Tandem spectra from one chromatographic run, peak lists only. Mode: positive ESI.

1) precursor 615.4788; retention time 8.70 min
strong (>30%): 613.4388 615.4777
medium (5-30%): 117.0897 175.1252 229.9214 244.9241 246.9212 331.2310 424.2656 612.4657

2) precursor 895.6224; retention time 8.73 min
strong (>30%): 893.6395 895.6120
medium (5-30%): 85.0992 314.1932 396.3617 529.3135 583.9109 891.6200 891.6655 893.5872

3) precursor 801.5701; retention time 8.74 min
strong (>30%): 801.5722
medium (5-30%): 799.5682
weak (<5%): 184.0727 233.1650 234.1148 378.2435 797.6164 798.5552 798.6271 799.6427

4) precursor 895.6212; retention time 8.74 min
strong (>30%): 895.6187
medium (5-30%): 329.2462 351.1748 538.9183 589.4568 763.3800 839.9259 856.2974 892.6357 893.6414

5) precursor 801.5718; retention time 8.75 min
strong (>30%): 801.5698
medium (5-30%): 184.0708 798.5974 799.5665 799.6070
weak (<5%): 117.0910 203.1265 390.3155 601.3997 797.5319

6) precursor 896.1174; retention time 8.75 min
strong (>30%): 894.6085 896.1215
medium (5-30%): 233.1746 368.3343 393.2899 806.4371 892.5574 893.6310 893.6642 894.5554

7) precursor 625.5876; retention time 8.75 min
strong (>30%): 622.0292
medium (5-30%): 540.0068 623.0319 624.0328
weak (<5%): 558.0161

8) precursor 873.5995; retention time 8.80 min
strong (>30%): 873.6058
medium (5-30%): 101.0956 118.0965 166.1254 244.1707 505.3247 870.1050 870.6588 871.6044 871.6384

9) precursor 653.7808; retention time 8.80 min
strong (>30%): 175.1325 653.7737
medium (5-30%): 117.0890 186.1331 215.1432 233.1764 401.2310 411.3651 620.4055 651.4546

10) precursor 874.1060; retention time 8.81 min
strong (>30%): 874.1093
medium (5-30%): 115.0748 117.0901 138.1189 157.1238 166.1264 493.3756 871.5920 871.6307 872.5769

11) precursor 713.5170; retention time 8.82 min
strong (>30%): 713.5195
medium (5-30%): 710.4972 711.5126
weak (<5%): 87.0427 125.0944 161.1071 407.3069 487.3383 513.3450 711.4318

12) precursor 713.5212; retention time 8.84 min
strong (>30%): 713.5175
medium (5-30%): 215.1569 513.3420 710.5087
weak (<5%): 101.0602 329.1973 369.2888 457.2756 607.2358 711.5311

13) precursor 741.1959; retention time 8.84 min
strong (>30%): 149.0447 225.0408 281.0521 299.0618 301.0613 359.0293 429.0925 503.1040 504.1068 505.1126

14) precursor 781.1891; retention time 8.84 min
strong (>30%): 781.1877
medium (5-30%): 223.0620 225.0442 281.0512 299.0580 355.0676 357.0735 371.1021 373.1069 777.5710

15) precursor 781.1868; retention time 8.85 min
strong (>30%): 781.1890
medium (5-30%): 175.1305 261.1055 286.0109 355.0677 356.0700 357.0730 371.1034 372.1034 779.5650

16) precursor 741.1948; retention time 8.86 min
strong (>30%): 262.2488 299.0622 355.0749 429.0891 503.1160 504.0998
medium (5-30%): 117.0904 281.0504 359.0276 739.5507

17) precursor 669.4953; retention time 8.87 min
strong (>30%): 669.4926
medium (5-30%): 282.2829 666.4843 667.4036 667.4908 667.5378
weak (<5%): 113.0747 115.0759 358.2568 411.2560

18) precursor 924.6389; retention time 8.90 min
strong (>30%): 922.0071 923.0142 924.6327
medium (5-30%): 163.1189 191.0928 453.9478 563.3809 565.9585 789.9960 921.6538

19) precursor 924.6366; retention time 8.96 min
strong (>30%): 922.0112 924.6365
medium (5-30%): 179.0667 229.9243 247.9284 250.9122 565.9645 677.9660 789.9917 923.0173

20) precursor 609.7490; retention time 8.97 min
strong (>30%): 101.0963 108.0824 137.1075 233.1677 244.1674 273.1830 606.5933 607.3931 609.7495
medium (5-30%): 107.0832

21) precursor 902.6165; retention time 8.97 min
strong (>30%): 902.6197
medium (5-30%): 197.1511 273.1833 394.2622 505.3343 622.0378 795.5158 900.1287 900.1595 900.6589

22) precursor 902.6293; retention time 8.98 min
strong (>30%): 902.6241
medium (5-30%): 899.6362 900.1456 901.1143
weak (<5%): 117.0926 211.0874 282.3186 737.4833 898.6059 900.6289

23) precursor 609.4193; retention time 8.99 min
strong (>30%): 109.1036 117.0904 137.1037 157.1027 175.1292 195.8040 215.1487 447.2814 606.5869 607.4666

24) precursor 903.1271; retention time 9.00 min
strong (>30%): 903.1244
medium (5-30%): 117.0884 737.4965 900.1409 900.3178 900.6729 901.1440 901.6155
weak (<5%): 255.1801 900.7433

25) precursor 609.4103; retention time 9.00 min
strong (>30%): 609.4115
medium (5-30%): 101.0973 181.1062 215.1499 233.1740 253.1918 271.1467 589.5458 593.5168 606.6127

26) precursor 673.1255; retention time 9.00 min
strong (>30%): 673.1232
medium (5-30%): 101.0981 108.0858 215.1463 391.2288 396.2489 640.4288 669.4919 669.5284 671.5039

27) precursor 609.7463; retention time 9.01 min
strong (>30%): 609.7471
medium (5-30%): 80.9480 117.0900 183.1005 248.1611 441.2315 505.3105 594.5042 607.4841 607.5873

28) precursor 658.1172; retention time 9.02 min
strong (>30%): 108.0853 658.1124
medium (5-30%): 117.0915 244.1656 401.2271 403.2453 429.2794 563.3777 655.4470 655.4973

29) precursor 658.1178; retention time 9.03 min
strong (>30%): 658.1137
medium (5-30%): 99.0534 108.0875 117.0929 166.1253 183.1386 233.1791 376.2755 401.2296 655.5078

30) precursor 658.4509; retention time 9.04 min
strong (>30%): 658.4459
medium (5-30%): 137.1051 157.1227 175.1305 186.1215 215.1494 255.1916 291.2196 299.2989 656.4655

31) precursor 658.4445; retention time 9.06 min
strong (>30%): 658.4496
medium (5-30%): 125.0951 175.1313 206.1507 233.1763 253.1015 380.2535 402.2599 403.2440 646.0347

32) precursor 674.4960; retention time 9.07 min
strong (>30%): 672.7864 674.5011
medium (5-30%): 117.0919 137.1044 258.2838 266.1791 389.2322 543.3454 671.4863 672.5156

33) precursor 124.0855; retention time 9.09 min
strong (>30%): 124.0868
weak (<5%): 83.0611 106.0309 115.9636

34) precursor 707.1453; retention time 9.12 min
strong (>30%): 175.1336 707.1383
medium (5-30%): 117.0916 198.1274 388.2441 704.4680 704.5321 704.5638 705.4789 705.5136

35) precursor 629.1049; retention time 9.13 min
strong (>30%): 87.0419 99.0790 108.0873 166.1247 190.9081 206.1391 209.1497 269.2016 434.2813 598.6378

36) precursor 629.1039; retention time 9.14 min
strong (>30%): 99.0802 108.0854 175.1361 186.1223 195.7989 215.1555 235.1618 247.8313 273.1865 273.6942

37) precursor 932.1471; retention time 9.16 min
strong (>30%): 932.1472
medium (5-30%): 115.0782 248.8800 815.7691 907.8001 929.6757 930.6339
weak (<5%): 169.0446 233.1757 400.8134

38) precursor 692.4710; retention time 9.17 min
strong (>30%): 692.4689
medium (5-30%): 113.1365 185.1150 190.8867 395.2469 408.3280 417.2823 689.4927 690.4125 690.4737

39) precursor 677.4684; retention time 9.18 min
strong (>30%): 674.4958 674.9944 675.4910 677.4670
medium (5-30%): 195.8054 239.8320 273.1871 318.3202 505.3250 661.7172

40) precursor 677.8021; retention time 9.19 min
strong (>30%): 674.4975 674.9915 675.4957
medium (5-30%): 99.1029 140.1167 294.1248 371.2491 675.7380 676.0033 677.7943

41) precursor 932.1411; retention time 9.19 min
strong (>30%): 932.1484
medium (5-30%): 230.1537 415.2007 570.3785 598.5374 929.6737 930.1581 930.2878
weak (<5%): 255.1659 508.0012

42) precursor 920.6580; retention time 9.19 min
strong (>30%): 101.0977 175.1327 215.1439 273.1881 563.3827 621.4165 644.3923 679.4521 795.5450 917.6151

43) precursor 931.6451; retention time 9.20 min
strong (>30%): 931.6476
medium (5-30%): 176.1462 177.1203 224.0867 503.3277 614.0486 737.5303 929.1707 929.6293 929.6898

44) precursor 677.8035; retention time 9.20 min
strong (>30%): 674.4893 675.0009 675.4979
medium (5-30%): 97.0631 108.0852 195.7994 283.2680 447.2701 675.4441 675.9933

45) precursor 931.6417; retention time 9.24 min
strong (>30%): 931.6459
medium (5-30%): 175.1387 219.1391 315.2412 545.2816 853.6146 878.2554 928.6515 929.1762 929.6548

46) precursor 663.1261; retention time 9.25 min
strong (>30%): 663.1191
medium (5-30%): 108.0866 117.0899 215.1496 299.2993 341.1586 494.3222 505.3277 660.5324 661.4851

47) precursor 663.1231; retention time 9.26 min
strong (>30%): 117.0904 186.1302 241.2511 244.1702 327.1968 330.2202 357.3406 659.4840 661.4701 663.1157

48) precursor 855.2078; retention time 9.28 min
strong (>30%): 355.0694 855.2076
medium (5-30%): 281.0495 356.0755 357.0729 371.0977 372.1079 373.0992 802.8976 852.1016

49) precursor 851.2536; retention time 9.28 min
strong (>30%): 223.0627 225.0446 281.0502 341.0179 355.0708 356.0741 359.0298 371.1016 373.0977 445.1234

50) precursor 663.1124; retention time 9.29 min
strong (>30%): 663.1157
medium (5-30%): 81.0308 117.0917 137.1093 247.1651 437.1722 439.2076 447.2762 659.4777 661.4922

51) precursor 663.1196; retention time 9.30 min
strong (>30%): 663.1179
medium (5-30%): 115.0705 117.0935 137.1077 175.1340 233.1688 241.2519 491.3161 630.5008 661.4651

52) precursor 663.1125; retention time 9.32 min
strong (>30%): 663.1161
medium (5-30%): 117.0900 140.0821 215.1354 306.1983 431.2857 479.2875 496.8239 554.1927 626.5507

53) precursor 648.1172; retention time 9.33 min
strong (>30%): 117.0903 157.1219 176.1354 215.1502 264.2629 291.2107 390.7283 549.3486 641.9529 645.4177

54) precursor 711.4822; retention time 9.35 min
strong (>30%): 711.4869
medium (5-30%): 123.0448 266.0305 325.8820 387.2379 450.2646 487.3969 677.5921 698.7828 709.5273

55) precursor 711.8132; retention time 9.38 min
strong (>30%): 117.0904 711.8083
medium (5-30%): 81.0294 157.1303 195.1518 330.2227 344.2307 351.2268 708.4824 709.5084

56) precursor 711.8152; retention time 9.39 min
strong (>30%): 711.8173
medium (5-30%): 115.0789 117.0917 175.1362 186.1259 215.1420 283.2391 291.0438 393.2855 678.1899

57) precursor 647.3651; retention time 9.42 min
strong (>30%): 647.3646
medium (5-30%): 157.9871 184.8907 388.7372 503.3300 505.3401 545.3757 563.3742 645.3540 645.5104

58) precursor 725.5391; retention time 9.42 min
strong (>30%): 725.5311
medium (5-30%): 108.0858 283.2714 338.9082 591.9144 631.4446 663.4501 697.1904 722.5648 723.5674

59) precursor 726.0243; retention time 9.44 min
strong (>30%): 726.0330
medium (5-30%): 87.0443 251.0927 379.1508 468.3111 534.8370 702.0618 723.5076 723.5765 724.0166

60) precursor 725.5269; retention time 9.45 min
strong (>30%): 725.5333
medium (5-30%): 101.0727 117.0903 283.2621 284.2474 355.1668 546.3685 722.5844 723.2918 724.0218

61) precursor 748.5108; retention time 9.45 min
strong (>30%): 748.5062
medium (5-30%): 247.1021 283.2638 696.8034 745.5173 745.8245 746.0323 746.1031 746.1618 746.5546

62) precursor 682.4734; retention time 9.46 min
strong (>30%): 682.4669
medium (5-30%): 107.0885 117.0902 190.9078 235.1588 347.1486 398.2669 679.4231 679.4509 679.5468

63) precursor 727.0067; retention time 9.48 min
strong (>30%): 727.0059
medium (5-30%): 81.0331 201.1286 217.0706 263.2213 283.2606 285.2851 366.2393 685.4225 724.5225

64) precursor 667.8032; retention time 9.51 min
strong (>30%): 115.0723 117.0908 137.1038 186.1365 211.0938 227.0589 329.2295 385.2182 664.4748 665.3781

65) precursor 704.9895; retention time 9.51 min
strong (>30%): 704.9904
medium (5-30%): 87.0413 190.9001 269.0903 319.2795 478.3069 665.9416 701.4155 702.5038 702.7983

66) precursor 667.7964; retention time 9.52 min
strong (>30%): 108.0854 115.0758 214.1389 254.1761 283.2640 664.4670 665.4265 665.5086 665.9825 666.1981

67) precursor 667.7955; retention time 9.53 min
strong (>30%): 667.7892
medium (5-30%): 103.0733 157.1212 166.1291 175.1208 195.8027 283.2660 447.3089 664.4628 666.1911

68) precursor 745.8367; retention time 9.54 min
strong (>30%): 745.8405
medium (5-30%): 99.0807 103.0786 121.1252 195.1553 206.1385 233.1777 462.3029 737.5115 742.8125

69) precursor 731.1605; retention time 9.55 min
strong (>30%): 729.5090 731.1614
medium (5-30%): 87.0409 108.0875 115.0761 157.1240 233.1786 248.1705 545.3704 727.5374

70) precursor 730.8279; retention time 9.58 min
strong (>30%): 117.0885 505.3397 727.0352 730.8298
medium (5-30%): 160.9897 569.3786 715.4668 719.4868 726.0549 728.9935

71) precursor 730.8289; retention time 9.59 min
strong (>30%): 727.4845 730.8330
medium (5-30%): 175.1493 231.1162 273.8596 275.2128 306.2017 457.2823 726.9871 727.0162

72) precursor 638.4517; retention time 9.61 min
strong (>30%): 638.4509
medium (5-30%): 301.1486 362.7642 371.2378 445.2564 569.3770 635.9642 636.4842
weak (<5%): 368.3210 566.4044

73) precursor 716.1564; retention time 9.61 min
strong (>30%): 716.1546
medium (5-30%): 87.0451 137.1084 177.1115 215.1530 277.7870 299.7469 318.2173 459.4074 582.3953

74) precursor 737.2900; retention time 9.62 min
strong (>30%): 569.3828 570.3848
medium (5-30%): 87.0421 175.1289 209.0795 301.1971 417.3727 457.2509 735.5091 735.6025

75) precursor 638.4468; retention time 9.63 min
strong (>30%): 638.4455
medium (5-30%): 147.1144 197.2242 207.0682 219.0098 453.2379 578.4124 619.4177 635.4429 636.4290

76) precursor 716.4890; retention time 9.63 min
strong (>30%): 716.4893
medium (5-30%): 108.0864 166.1298 173.0761 217.0863 267.1749 323.8994 375.9330 424.2722 569.3781

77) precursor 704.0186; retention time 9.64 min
strong (>30%): 701.4824 701.8137 702.1371 704.0161
medium (5-30%): 117.0924 179.1173 682.1282 701.1411 702.0527 702.4896

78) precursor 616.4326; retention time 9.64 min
strong (>30%): 245.9364 269.9335 287.9501 331.9516 393.9712 455.9883 475.9916 540.0035 558.0149 616.4339

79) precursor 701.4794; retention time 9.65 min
strong (>30%): 117.0910 701.4740
medium (5-30%): 108.0854 364.7522 499.4203 612.4036 655.8860 664.5900 693.5363 698.5003

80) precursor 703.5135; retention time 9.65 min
strong (>30%): 701.4769 701.8101 703.5095
medium (5-30%): 81.0319 108.0884 115.0739 206.1433 538.3339 605.9156 661.0008

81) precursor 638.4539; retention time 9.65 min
strong (>30%): 638.4465
medium (5-30%): 137.0599 237.1138 283.2645 301.2267 466.2643 545.7235 636.6760
weak (<5%): 323.1576 632.6255

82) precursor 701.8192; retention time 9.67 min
strong (>30%): 701.8138
medium (5-30%): 108.0855 117.0916 247.8259 253.8437 273.1774 357.3337 379.1774 498.8095 700.1496

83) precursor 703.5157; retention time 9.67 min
strong (>30%): 701.4736 701.8115 703.5164
medium (5-30%): 117.0891 195.1457 273.1885 477.2978 701.3287 701.3640 701.5313

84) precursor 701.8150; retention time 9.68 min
strong (>30%): 701.8084
medium (5-30%): 117.0935 177.1179 203.0504 269.1314 299.2787 563.3737 616.4280 699.5135 700.0056

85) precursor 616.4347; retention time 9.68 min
strong (>30%): 245.9367 247.9306 331.9535 393.9657 413.9717 455.9931 475.9890 477.9878 540.0040 616.4317

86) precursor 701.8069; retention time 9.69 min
strong (>30%): 701.8117
medium (5-30%): 117.0871 197.0780 233.1739 305.8798 320.8773 529.8723 660.8021 679.4723 699.5400

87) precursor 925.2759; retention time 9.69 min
strong (>30%): 341.0171 355.0700 371.0988 429.0899 445.1176 922.0060
medium (5-30%): 281.0498 299.0579 373.0957 446.1148

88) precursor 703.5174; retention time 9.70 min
strong (>30%): 701.4785 701.8079 703.5163
weak (<5%): 101.0961 151.0288 196.1456 199.1203 438.2771 616.6259 701.0002

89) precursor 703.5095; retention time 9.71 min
strong (>30%): 701.4761 701.8087 703.5187
medium (5-30%): 108.0855 117.0929 203.0509 505.3424 540.3448 700.1392
weak (<5%): 103.0744

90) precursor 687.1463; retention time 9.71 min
strong (>30%): 687.1392
medium (5-30%): 97.1314 102.0649 233.1728 267.1706 438.2893 581.0630 684.4493 685.3919 685.4438

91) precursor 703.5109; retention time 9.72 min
strong (>30%): 701.4776 701.8126 703.5152
medium (5-30%): 273.1928 297.9459 389.2772 445.1201 480.3141 679.4796 701.5538

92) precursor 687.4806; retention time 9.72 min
strong (>30%): 685.4669 687.4723
medium (5-30%): 99.0793 137.1025 199.1244 305.1277 389.2605 662.4431 672.7072 684.1434

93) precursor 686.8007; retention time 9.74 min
strong (>30%): 686.8004
medium (5-30%): 101.0781 175.1245 224.1747 240.2360 302.2094 409.2709 416.2504 670.0656 671.1008

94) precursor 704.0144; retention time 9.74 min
strong (>30%): 701.4819 701.8110 702.1407 702.4827 704.0161
medium (5-30%): 175.1340 179.0680 267.0090 447.2893 701.1463

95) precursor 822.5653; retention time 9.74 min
strong (>30%): 822.5706
medium (5-30%): 117.0904 238.8127 295.8734 447.2919 816.0701 819.0876 819.4606 820.5896 820.8571

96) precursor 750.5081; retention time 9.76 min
strong (>30%): 750.5054
medium (5-30%): 99.0830 173.1394 207.1012 275.1870 389.2561 746.7261 747.4624 747.6235 748.8590

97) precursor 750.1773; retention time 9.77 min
strong (>30%): 750.1752
medium (5-30%): 87.0435 115.0761 189.1171 213.0447 215.1443 231.1595 523.3256 547.3568 747.5340

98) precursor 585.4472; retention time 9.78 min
strong (>30%): 585.4471
weak (<5%): 173.0763 209.0836 277.2139 287.1566 349.1520 413.9816 419.0861 529.3849 558.0256

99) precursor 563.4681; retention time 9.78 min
strong (>30%): 237.1127 507.4103
medium (5-30%): 153.0482 163.0881 209.1053 209.1208 238.1230 255.1299 293.1741 310.3046

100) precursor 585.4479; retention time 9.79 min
strong (>30%): 585.4492
weak (<5%): 123.0365 173.0815 197.0762 248.8614 485.1214 529.3735 558.0145 563.5445 582.3378
